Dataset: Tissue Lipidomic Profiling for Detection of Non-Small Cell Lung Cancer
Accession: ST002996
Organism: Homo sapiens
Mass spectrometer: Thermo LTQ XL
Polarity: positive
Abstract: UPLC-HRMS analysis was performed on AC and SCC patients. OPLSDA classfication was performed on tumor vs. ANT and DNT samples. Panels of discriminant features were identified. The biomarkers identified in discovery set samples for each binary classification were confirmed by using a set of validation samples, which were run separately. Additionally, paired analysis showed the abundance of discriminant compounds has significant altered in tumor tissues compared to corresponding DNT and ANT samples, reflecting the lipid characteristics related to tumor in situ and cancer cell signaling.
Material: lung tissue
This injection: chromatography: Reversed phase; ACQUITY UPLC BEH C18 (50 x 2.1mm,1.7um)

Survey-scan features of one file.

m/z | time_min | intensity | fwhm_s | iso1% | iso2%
184.0684 | 13.07 | 3.9e5 | 19 | - | -
814.3033 | 13.09 | 1.1e6 | 8 | - | -
703.5441 | 13.09 | 6.4e5 | 10 | - | -
839.6322 | 13.09 | 5.5e5 | 14 | - | -
745.5906 | 13.09 | 4.8e5 | 6 | - | -
116.0708 | 13.09 | 4.4e5 | 41 | - | -
386.3520 | 13.09 | 4.1e5 | 5 | - | -
319.2839 | 13.11 | 3.8e5 | 9 | - | -
631.6205 | 13.13 | 7.4e5 | 12 | - | -
733.5901 | 13.15 | 1.6e6 | 37 | - | -
972.7328 | 13.19 | 5.3e6 | 28 | 65 | 29
825.6214 | 13.19 | 3.1e6 | 19 | - | -
757.5920 | 13.19 | 2.1e6 | 66 | - | -
226.1201 | 13.19 | 7.9e5 | 37 | - | -
756.6314 | 13.19 | 6.7e5 | 21 | - | -
893.6816 | 13.20 | 9.3e5 | 20 | - | -
814.3024 | 13.22 | 9.9e5 | 13 | - | -
802.6816 | 13.22 | 6.0e5 | 9 | - | -
946.7187 | 13.24 | 2.5e6 | 19 | 62 | -
819.6928 | 13.24 | 1.8e6 | 16 | 61 | -
845.7139 | 13.24 | 1.2e6 | 23 | 63 | -
617.5666 | 13.24 | 1.1e6 | 12 | - | -
170.1173 | 13.24 | 6.5e5 | 8 | - | -
954.7241 | 13.24 | 6.5e5 | 31 | - | -
196.9143 | 13.26 | 1.7e6 | 21 | - | -
788.2580 | 13.26 | 6.3e5 | 8 | - | -
892.6767 | 13.28 | 1.5e6 | 16 | - | -
652.6333 | 13.28 | 9.0e5 | 28 | 62 | -
787.0621 | 13.28 | 8.9e5 | 12 | - | -
103.0950 | 13.28 | 5.2e5 | 27 | - | -
616.5629 | 13.30 | 2.3e6 | 25 | - | -
714.6032 | 13.30 | 1.5e6 | 27 | - | -
808.6656 | 13.30 | 1.2e6 | 12 | - | -
862.6837 | 13.30 | 9.8e5 | 16 | - | -
197.1651 | 13.30 | 8.3e5 | 22 | - | -
184.0775 | 13.30 | 6.3e5 | 24 | - | -
184.0686 | 13.30 | 6.0e5 | 9 | - | -
155.1065 | 13.30 | 4.5e5 | 12 | - | -
312.3622 | 13.32 | 1.0e6 | 7 | - | -
793.6383 | 13.32 | 7.6e5 | 23 | - | -
298.2739 | 13.32 | 6.1e5 | 41 | - | -
788.7325 | 13.34 | 1.8e6 | 17 | - | -
813.8092 | 13.34 | 1.4e6 | 13 | - | -
813.0500 | 13.34 | 1.3e6 | 19 | 52 | -
203.6689 | 13.34 | 1.2e6 | 42 | - | -
688.5857 | 13.34 | 1.2e6 | 12 | - | -
870.6206 | 13.34 | 9.8e5 | 21 | - | -
782.6504 | 13.34 | 9.2e5 | 5 | 52 | -
804.5797 | 13.34 | 9.0e5 | 9 | - | -
704.6658 | 13.36 | 5.7e6 | 17 | - | -
159.0416 | 13.36 | 1.8e6 | 48 | - | -
678.6500 | 13.36 | 1.7e6 | 22 | 67 | -
725.5299 | 13.36 | 1.2e6 | 13 | - | -
771.6384 | 13.36 | 8.8e5 | 6 | - | -
762.6349 | 13.36 | 7.9e5 | 10 | - | -
777.5612 | 13.36 | 5.8e5 | 17 | - | -
684.5677 | 13.38 | 3.4e6 | 14 | 40 | -
800.6711 | 13.38 | 2.8e6 | 22 | - | -
861.6796 | 13.38 | 1.5e6 | 19 | - | -
610.5923 | 13.38 | 1.0e6 | 17 | - | -
832.6089 | 13.38 | 9.7e5 | 21 | - | -
262.2528 | 13.38 | 9.2e5 | 15 | - | -
162.1486 | 13.38 | 4.9e5 | 8 | - | -
868.6786 | 13.40 | 5.2e6 | 12 | 54 | 21
102.0917 | 13.40 | 4.6e6 | 5 | - | -
311.2213 | 13.40 | 2.9e6 | 9 | 21 | -
736.5743 | 13.40 | 2.3e6 | 24 | - | -
629.5514 | 13.40 | 1.4e6 | 8 | 51 | -
698.2546 | 13.40 | 1.2e6 | 15 | - | -
866.6613 | 13.40 | 1.2e6 | 21 | 65 | -
690.6506 | 13.40 | 1.2e6 | 12 | - | -
703.5440 | 13.40 | 9.2e5 | 12 | - | -
731.6062 | 13.40 | 9.2e5 | 34 | - | -
767.6879 | 13.40 | 8.0e5 | 13 | - | -
854.6895 | 13.40 | 7.5e5 | 7 | - | -
386.3531 | 13.40 | 6.0e5 | 12 | - | -
551.5027 | 13.40 | 5.2e5 | 19 | - | -
696.5922 | 13.42 | 5.0e6 | 8 | 63 | -
642.5792 | 13.42 | 4.1e6 | 15 | 41 | -
718.5733 | 13.42 | 3.3e6 | 30 | - | -
705.6666 | 13.42 | 2.9e6 | 15 | - | -
737.6157 | 13.42 | 2.3e6 | 13 | - | -
679.5650 | 13.42 | 1.9e6 | 13 | 65 | -
845.6089 | 13.42 | 1.4e6 | 36 | - | -
669.5418 | 13.42 | 1.3e6 | 15 | - | -
699.2552 | 13.42 | 1.2e6 | 9 | - | -
627.5344 | 13.42 | 1.0e6 | 30 | 64 | -
612.5558 | 13.42 | 9.5e5 | 43 | - | -
758.5686 | 13.42 | 7.8e5 | 28 | - | -
101.0965 | 13.42 | 6.2e5 | 16 | - | -
155.1065 | 13.42 | 5.3e5 | 14 | - | -
818.5903 | 13.44 | 2.9e6 | 31 | 53 | -
721.5931 | 13.44 | 2.1e6 | 30 | - | -
631.6162 | 13.44 | 1.5e6 | 15 | - | -
647.5595 | 13.44 | 1.4e6 | 10 | - | -
645.5439 | 13.44 | 1.3e6 | 13 | - | -
715.6050 | 13.44 | 1.0e6 | 20 | - | -
658.5534 | 13.44 | 9.4e5 | 13 | - | -
808.5815 | 13.44 | 9.0e5 | 20 | - | -
443.4204 | 13.44 | 8.0e5 | 32 | - | -
805.6775 | 13.44 | 7.8e5 | 19 | - | -
795.6074 | 13.44 | 7.5e5 | 19 | - | -
773.5880 | 13.44 | 5.7e5 | 9 | - | -
768.5851 | 13.44 | 5.5e5 | 8 | - | -
746.6046 | 13.46 | 5.7e6 | 34 | - | -
832.6617 | 13.46 | 3.8e6 | 12 | 62 | -
744.5895 | 13.46 | 3.3e6 | 24 | - | -
902.6983 | 13.46 | 3.1e6 | 10 | 68 | -
895.6961 | 13.46 | 1.1e6 | 19 | - | -
538.5191 | 13.46 | 8.8e5 | 15 | - | -
761.2184 | 13.46 | 8.0e5 | 24 | - | -
900.7264 | 13.46 | 7.3e5 | 19 | - | -
1108.7696 | 13.46 | 6.5e5 | 15 | - | -
1110.7872 | 13.46 | 5.4e5 | 7 | - | -
774.6358 | 13.47 | 3.9e6 | 27 | - | -
824.6145 | 13.47 | 3.1e6 | 8 | - | -
744.5532 | 13.47 | 2.5e6 | 39 | - | -
844.6062 | 13.47 | 2.3e6 | 30 | - | -
672.6281 | 13.47 | 2.3e6 | 12 | 58 | -
391.2838 | 13.47 | 1.4e6 | 15 | - | -
719.5771 | 13.47 | 1.3e6 | 35 | - | -
672.5927 | 13.47 | 9.3e5 | 12 | - | -
284.3310 | 13.47 | 8.8e5 | 45 | - | -
771.6066 | 13.47 | 7.9e5 | 20 | - | -
443.4039 | 13.47 | 6.8e5 | 24 | - | -
668.5300 | 13.47 | 6.8e5 | 8 | - | -
755.6232 | 13.47 | 5.9e5 | 8 | - | -
739.6286 | 13.49 | 4.5e6 | 28 | 38 | 14
806.6462 | 13.49 | 3.6e6 | 8 | 37 | -
703.5666 | 13.49 | 3.1e6 | 8 | 72 | 24
295.2265 | 13.49 | 2.0e6 | 8 | - | -
654.6175 | 13.49 | 1.5e6 | 10 | 45 | -
794.6048 | 13.49 | 1.3e6 | 16 | - | -
605.6042 | 13.49 | 9.3e5 | 10 | - | -
366.3727 | 13.49 | 8.0e5 | 21 | - | -
488.3943 | 13.49 | 7.1e5 | 7 | - | -
820.5975 | 13.49 | 5.3e5 | 10 | - | -
687.5710 | 13.49 | 4.3e5 | 8 | - | -
838.6821 | 13.51 | 3.2e6 | 12 | - | -
794.5630 | 13.51 | 1.9e6 | 16 | 69 | -
894.6938 | 13.51 | 1.8e6 | 14 | - | -
1122.7848 | 13.51 | 1.2e6 | 7 | 66 | -
750.5440 | 13.51 | 1.0e6 | 32 | - | -
651.6505 | 13.51 | 7.7e5 | 6 | - | -
398.2324 | 13.51 | 5.9e5 | 12 | - | -
338.3304 | 13.51 | 5.4e5 | 10 | - | -
186.1488 | 13.51 | 5.1e5 | 5 | - | -
710.6489 | 13.51 | 5.1e5 | 13 | - | -
876.6828 | 13.53 | 5.5e6 | 9 | 59 | -
747.6082 | 13.53 | 3.0e6 | 24 | - | -
826.6273 | 13.53 | 2.2e6 | 12 | 40 | -
719.5398 | 13.53 | 1.4e6 | 15 | - | -
277.2161 | 13.53 | 1.2e6 | 23 | - | -
749.5863 | 13.53 | 9.2e5 | 27 | - | -
782.6447 | 13.53 | 7.4e5 | 9 | - | -
822.6325 | 13.53 | 6.7e5 | 12 | - | -
685.2035 | 13.53 | 6.4e5 | 13 | - | -
725.6184 | 13.53 | 4.9e5 | 9 | - | -
759.6370 | 13.55 | 5.7e6 | 36 | 53 | -
596.5974 | 13.55 | 5.6e6 | 9 | 43 | -
720.5888 | 13.55 | 4.0e6 | 30 | - | -
769.5558 | 13.55 | 2.2e6 | 31 | 44 | -
775.6394 | 13.55 | 2.0e6 | 24 | - | -
695.5577 | 13.55 | 1.9e6 | 6 | 40 | -
745.5925 | 13.55 | 1.6e6 | 13 | - | -
508.5451 | 13.55 | 1.6e6 | 23 | 36 | -
661.6099 | 13.55 | 1.5e6 | 10 | 62 | -
898.6512 | 13.55 | 1.5e6 | 8 | 55 | -
770.6059 | 13.55 | 1.5e6 | 19 | - | -
868.6038 | 13.55 | 1.3e6 | 7 | - | -
673.5734 | 13.55 | 1.2e6 | 8 | 58 | -
929.7624 | 13.55 | 1.2e6 | 13 | - | -
796.5834 | 13.55 | 1.1e6 | 17 | 62 | -
646.5795 | 13.55 | 1.1e6 | 10 | - | -
723.6585 | 13.55 | 1.0e6 | 37 | - | -
729.5631 | 13.55 | 9.4e5 | 20 | - | -
779.5754 | 13.55 | 9.0e5 | 12 | - | -
655.5655 | 13.55 | 8.3e5 | 7 | - | -
711.5310 | 13.55 | 6.0e5 | 9 | - | -
610.5404 | 13.55 | 5.6e5 | 20 | - | -
737.5792 | 13.55 | 5.4e5 | 13 | - | -
800.6522 | 13.57 | 3.3e6 | 10 | - | -
849.6807 | 13.57 | 1.9e6 | 13 | - | -
850.6689 | 13.57 | 1.8e6 | 27 | 44 | -
688.6205 | 13.57 | 1.2e6 | 14 | - | -
646.5719 | 13.57 | 1.0e6 | 8 | - | -
727.5639 | 13.57 | 9.2e5 | 21 | - | -
783.5716 | 13.57 | 5.1e5 | 10 | - | -
859.7250 | 13.59 | 2.7e6 | 10 | 77 | 23
692.6664 | 13.59 | 2.0e6 | 12 | 43 | -
840.6423 | 13.59 | 9.2e5 | 16 | - | -
304.2999 | 13.59 | 7.1e5 | 15 | - | -
785.5880 | 13.59 | 4.6e5 | 12 | - | -
200.4181 | 13.61 | 8.7e5 | 7 | - | -
784.5266 | 13.61 | 7.0e5 | 14 | - | -
960.7348 | 13.61 | 6.6e5 | 7 | - | -
660.6282 | 13.63 | 3.1e6 | 14 | 46 | -
926.7428 | 13.63 | 1.3e6 | 19 | - | -
788.5423 | 13.63 | 1.3e6 | 32 | - | -
840.5727 | 13.63 | 8.4e5 | 28 | - | -
151.0614 | 13.63 | 7.5e5 | 27 | - | -
537.5356 | 13.63 | 5.8e5 | 14 | - | -
613.5585 | 13.63 | 5.7e5 | 17 | - | -
839.6391 | 13.65 | 2.1e6 | 10 | - | -
728.5587 | 13.65 | 1.8e6 | 35 | - | -
745.5573 | 13.65 | 1.1e6 | 30 | - | -
798.6342 | 13.65 | 9.4e5 | 30 | - | -
796.6728 | 13.65 | 8.5e5 | 12 | - | -
494.5657 | 13.65 | 7.4e5 | 29 | - | -
430.3761 | 13.65 | 7.3e5 | 30 | - | -
738.6227 | 13.67 | 5.6e6 | 45 | - | -
640.6230 | 13.67 | 2.1e6 | 9 | 41 | 60
723.5082 | 13.67 | 1.7e6 | 21 | - | -
648.5923 | 13.67 | 1.3e6 | 10 | - | -
682.6102 | 13.67 | 1.3e6 | 9 | - | -
664.6228 | 13.67 | 1.1e6 | 14 | - | -
337.2736 | 13.67 | 5.0e5 | 14 | - | -
630.5796 | 13.69 | 2.9e6 | 10 | 40 | -
904.7132 | 13.69 | 2.8e6 | 17 | 71 | 27
643.5266 | 13.69 | 1.9e6 | 17 | - | -
522.5971 | 13.69 | 1.3e6 | 31 | - | -
653.5478 | 13.69 | 8.7e5 | 6 | - | -
797.6242 | 13.69 | 8.6e5 | 30 | - | -
674.6066 | 13.69 | 8.4e5 | 15 | - | -
215.1641 | 13.69 | 6.0e5 | 34 | - | -
579.5344 | 13.71 | 5.4e6 | 9 | 58 | -
702.5430 | 13.71 | 3.6e6 | 39 | - | -
834.6362 | 13.71 | 3.3e6 | 9 | - | -
598.5762 | 13.71 | 2.9e6 | 9 | 34 | -
721.6440 | 13.71 | 2.0e6 | 34 | 41 | -
313.2734 | 13.71 | 1.9e6 | 9 | - | -
701.5474 | 13.71 | 1.9e6 | 10 | - | -
407.3323 | 13.71 | 1.8e6 | 12 | - | -
920.7530 | 13.71 | 1.5e6 | 13 | 67 | -
720.5525 | 13.71 | 1.5e6 | 42 | 45 | -
604.5365 | 13.71 | 1.4e6 | 13 | - | -
754.6178 | 13.71 | 1.1e6 | 41 | - | -
800.6757 | 13.71 | 1.0e6 | 7 | - | -
722.6033 | 13.71 | 9.9e5 | 13 | - | -
321.3151 | 13.71 | 9.5e5 | 38 | - | -
708.5111 | 13.71 | 8.1e5 | 15 | - | -
659.4062 | 13.71 | 8.0e5 | 30 | - | -
677.5835 | 13.71 | 7.1e5 | 27 | - | -
829.6851 | 13.73 | 5.0e6 | 12 | - | -
808.6206 | 13.73 | 4.4e6 | 8 | 27 | -
341.3047 | 13.73 | 4.4e6 | 9 | 21 | -
732.5879 | 13.73 | 3.7e6 | 8 | 45 | -
635.5006 | 13.73 | 3.4e6 | 9 | 39 | -
339.2891 | 13.73 | 3.3e6 | 8 | 21 | -
785.6555 | 13.73 | 2.7e6 | 9 | - | -
667.5269 | 13.73 | 1.9e6 | 14 | - | -
735.6593 | 13.73 | 1.3e6 | 34 | - | -
186.0436 | 13.73 | 1.2e6 | 45 | - | -
733.6449 | 13.73 | 1.2e6 | 41 | - | -
327.0778 | 13.73 | 8.5e5 | 24 | - | -
623.5605 | 13.73 | 8.3e5 | 9 | - | -
635.6434 | 13.73 | 8.2e5 | 12 | - | -
563.5394 | 13.73 | 7.7e5 | 5 | - | -
173.1172 | 13.73 | 6.9e5 | 8 | - | -
720.6310 | 13.73 | 6.1e5 | 9 | - | -
755.5737 | 13.73 | 6.1e5 | 10 | - | -
629.3773 | 13.73 | 5.1e5 | 13 | - | -
661.5163 | 13.75 | 5.1e6 | 7 | 44 | -
784.6207 | 13.75 | 5.1e6 | 10 | 48 | -
736.6071 | 13.75 | 1.4e6 | 31 | - | -
631.5649 | 13.75 | 1.3e6 | 20 | - | -
749.5457 | 13.75 | 1.1e6 | 20 | - | -
1118.7919 | 13.75 | 1.0e6 | 7 | - | -
366.3729 | 13.75 | 6.9e5 | 9 | - | -
386.3530 | 13.75 | 5.8e5 | 7 | - | -
145.0495 | 13.75 | 4.8e5 | 13 | - | -
365.1052 | 13.76 | 5.3e6 | 13 | 11 | -
780.6696 | 13.76 | 2.3e6 | 7 | 57 | -
580.6021 | 13.76 | 1.8e6 | 6 | - | -
685.4344 | 13.76 | 1.4e6 | 13 | 53 | -
909.7133 | 13.76 | 1.4e6 | 10 | 64 | -
709.6442 | 13.76 | 1.3e6 | 27 | - | -
812.5417 | 13.76 | 1.2e6 | 31 | 49 | -
694.4952 | 13.76 | 1.2e6 | 7 | - | -
876.7261 | 13.76 | 1.0e6 | 17 | 66 | -
644.5303 | 13.76 | 7.7e5 | 12 | - | -
1158.7840 | 13.76 | 7.6e5 | 6 | - | -
952.7600 | 13.76 | 6.9e5 | 6 | - | -
904.7576 | 13.78 | 5.0e6 | 13 | 60 | 21
666.6025 | 13.78 | 4.9e6 | 7 | 43 | -
765.6422 | 13.78 | 4.2e6 | 42 | - | -
830.7137 | 13.78 | 3.5e6 | 7 | - | -
671.5579 | 13.78 | 3.0e6 | 6 | 46 | -
780.6329 | 13.78 | 2.5e6 | 36 | 55 | -
722.5290 | 13.78 | 1.6e6 | 5 | 43 | -
946.7677 | 13.78 | 1.3e6 | 14 | - | -
684.6501 | 13.78 | 1.3e6 | 6 | 58 | -
684.2020 | 13.78 | 1.2e6 | 35 | - | -
878.7412 | 13.78 | 1.2e6 | 14 | 51 | -
719.6286 | 13.78 | 1.2e6 | 32 | - | -
565.5665 | 13.78 | 1.1e6 | 29 | - | -
668.5307 | 13.78 | 1.0e6 | 12 | - | -
822.6919 | 13.78 | 8.5e5 | 41 | - | -
637.6278 | 13.78 | 8.4e5 | 14 | - | -
566.5503 | 13.78 | 8.0e5 | 34 | - | -
415.2110 | 13.78 | 7.3e5 | 29 | - | -
101.0965 | 13.78 | 6.3e5 | 19 | - | -
401.3410 | 13.78 | 5.5e5 | 6 | - | -
902.7421 | 13.80 | 3.0e6 | 21 | 65 | -
863.6963 | 13.80 | 3.0e6 | 6 | - | -
810.6443 | 13.80 | 2.7e6 | 17 | - | -
931.7772 | 13.80 | 2.2e6 | 19 | - | -
860.6369 | 13.80 | 2.1e6 | 7 | - | -
805.7045 | 13.80 | 1.8e6 | 9 | - | -
760.6129 | 13.80 | 1.2e6 | 8 | - | -
651.5663 | 13.80 | 1.1e6 | 27 | - | -
736.5421 | 13.80 | 9.7e5 | 20 | - | -
907.6992 | 13.80 | 8.4e5 | 5 | - | -
936.7343 | 13.80 | 7.2e5 | 10 | - | -
624.5924 | 13.80 | 6.7e5 | 6 | - | -
734.6001 | 13.80 | 5.7e5 | 7 | - | -
132.1019 | 13.80 | 4.6e5 | 9 | - | -
818.6623 | 13.82 | 3.7e6 | 8 | 45 | 74
610.1840 | 13.82 | 8.6e5 | 45 | - | -
693.6678 | 13.82 | 7.9e5 | 6 | - | -
881.7147 | 13.84 | 1.7e6 | 22 | - | -
733.7174 | 13.84 | 1.1e6 | 20 | - | -
712.6066 | 13.84 | 9.5e5 | 45 | - | -
384.3343 | 13.84 | 7.5e5 | 22 | - | -
612.6076 | 13.86 | 3.1e6 | 10 | - | -
613.6110 | 13.86 | 2.1e6 | 6 | - | -
162.1546 | 13.86 | 1.1e6 | 10 | - | -
550.6281 | 13.86 | 8.2e5 | 25 | - | -
648.1808 | 13.86 | 6.6e5 | 7 | - | -
162.4054 | 13.86 | 5.7e5 | 9 | - | -
853.6541 | 13.88 | 5.0e6 | 14 | 57 | 30
124.9999 | 13.88 | 4.1e6 | 9 | - | -
203.9220 | 13.88 | 4.0e6 | 10 | 19 | -
185.0571 | 13.88 | 2.7e6 | 10 | - | -
204.1729 | 13.88 | 1.7e6 | 10 | - | -
873.7509 | 13.88 | 9.8e5 | 7 | - | -
447.8406 | 13.88 | 6.6e5 | 8 | - | -
157.6520 | 13.88 | 6.3e5 | 8 | - | -
896.7085 | 13.90 | 2.4e6 | 14 | - | -
816.0701 | 13.90 | 1.4e6 | 10 | - | -
820.7141 | 13.90 | 1.1e6 | 9 | - | -
656.6326 | 13.92 | 4.9e6 | 9 | 54 | -
586.5916 | 13.92 | 1.8e6 | 9 | 58 | -
652.6404 | 13.92 | 1.0e6 | 9 | - | -
835.2353 | 13.92 | 8.5e5 | 14 | - | -
772.6196 | 13.92 | 7.2e5 | 17 | - | -
103.0951 | 13.92 | 5.0e5 | 23 | - | -
660.5693 | 13.94 | 3.0e6 | 14 | - | -
770.7048 | 13.94 | 1.6e6 | 24 | - | -
773.2748 | 13.94 | 1.6e6 | 9 | 79 | -
816.3517 | 13.94 | 1.2e6 | 13 | 64 | -
685.2032 | 13.94 | 6.8e5 | 19 | - | -
828.6460 | 13.96 | 2.7e6 | 12 | 49 | -
772.2727 | 13.96 | 1.8e6 | 13 | - | -
654.6387 | 13.96 | 1.6e6 | 5 | - | -
897.7136 | 13.96 | 1.5e6 | 14 | - | -
816.5754 | 13.96 | 9.1e5 | 12 | - | -
864.6988 | 13.96 | 8.2e5 | 6 | - | -
522.5234 | 13.96 | 7.3e5 | 6 | - | -
155.1066 | 13.96 | 5.3e5 | 21 | - | -
799.6670 | 13.98 | 1.5e6 | 22 | - | -
907.7324 | 13.98 | 1.0e6 | 14 | - | -
693.6672 | 13.98 | 1.0e6 | 9 | - | -
522.5975 | 13.98 | 5.6e5 | 14 | - | -
327.0778 | 13.98 | 5.1e5 | 9 | - | -
482.9534 | 14.00 | 1.3e6 | 9 | 68 | -
753.6417 | 14.00 | 8.6e5 | 55 | - | -
904.7143 | 14.00 | 7.5e5 | 11 | - | -
617.6047 | 14.00 | 7.5e5 | 15 | - | -
732.6968 | 14.00 | 5.0e5 | 9 | - | -
184.0687 | 14.00 | 4.9e5 | 15 | - | -
928.7590 | 14.02 | 2.8e6 | 22 | 61 | -
769.7025 | 14.02 | 2.3e6 | 24 | - | -
696.6251 | 14.02 | 1.2e6 | 20 | 67 | -
852.6454 | 14.02 | 1.2e6 | 8 | - | -
684.6493 | 14.02 | 1.0e6 | 8 | - | -
954.7731 | 14.02 | 8.4e5 | 13 | - | -
680.5977 | 14.02 | 7.8e5 | 21 | - | -
724.5165 | 14.02 | 6.8e5 | 7 | - | -
321.3151 | 14.02 | 6.0e5 | 26 | - | -
828.6843 | 14.03 | 2.8e6 | 7 | - | -
948.7829 | 14.03 | 1.2e6 | 17 | 56 | -
743.6859 | 14.03 | 8.9e5 | 14 | - | -
900.6661 | 14.03 | 8.9e5 | 13 | - | -
910.7491 | 14.03 | 8.8e5 | 9 | - | -
549.5431 | 14.03 | 7.9e5 | 10 | - | -
271.2265 | 14.03 | 6.9e5 | 13 | - | -
689.6422 | 14.03 | 5.7e5 | 12 | - | -
736.6615 | 14.03 | 5.5e5 | 13 | - | -
933.7144 | 14.03 | 5.1e5 | 20 | - | -
779.6582 | 14.05 | 1.5e6 | 49 | - | -
922.7693 | 14.05 | 1.1e6 | 15 | 58 | -
1179.7955 | 14.05 | 1.0e6 | 15 | - | -
896.6335 | 14.05 | 7.0e5 | 10 | - | -
686.1999 | 14.05 | 6.9e5 | 8 | - | -
537.5345 | 14.05 | 6.3e5 | 8 | - | -
853.6895 | 14.05 | 4.3e5 | 7 | - | -
906.2582 | 14.07 | 5.7e6 | 8 | 78 | 70
647.5768 | 14.07 | 2.1e6 | 10 | - | -
548.5397 | 14.07 | 1.2e6 | 16 | - | -
